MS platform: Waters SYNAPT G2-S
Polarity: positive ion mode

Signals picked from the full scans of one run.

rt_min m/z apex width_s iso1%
13.29 706.530 3.6e2 27 -
13.29 790.626 3.5e2 17 -
13.29 399.332 3.3e2 17 -
13.29 421.359 2.5e2 17 -
13.33 168.108 3.6e2 35 -
13.33 701.437 3.6e2 40 -
13.33 721.532 3.5e2 11 -
13.33 192.144 2.3e2 13 -
13.33 279.231 2.2e2 25 -
13.36 703.518 4.6e2 31 -
13.36 686.576 4.2e2 19 -
13.36 476.182 4.1e2 29 -
13.36 663.446 3.9e2 40 -
13.39 689.555 4.6e2 17 -
13.39 642.537 3.8e2 17 -
13.43 178.129 4.8e2 30 -
13.43 313.217 4.7e2 21 -
13.43 661.526 4.5e2 30 -
13.43 577.388 4.1e2 55 -
13.43 425.332 4.0e2 71 -
13.43 93.038 3.8e2 65 -
13.43 126.059 3.7e2 61 -
13.43 138.966 3.7e2 64 -
13.43 677.466 3.5e2 19 -
13.43 685.461 3.4e2 48 -
13.43 591.237 3.4e2 11 -
13.43 704.573 3.2e2 25 -
13.43 151.104 2.5e2 21 -
13.48 113.100 4.4e2 78 -
13.48 399.255 4.4e2 25 -
13.48 522.612 2.9e2 65 -
13.52 110.076 4.4e2 23 -
13.52 606.488 3.9e2 25 -
13.52 182.130 3.7e2 27 -
13.52 678.496 3.2e2 31 -
13.52 579.551 2.7e2 19 -
13.55 234.167 3.8e2 13 -
13.55 607.377 3.1e2 19 -
13.55 402.364 3.1e2 27 -
13.58 241.117 5.1e2 19 -
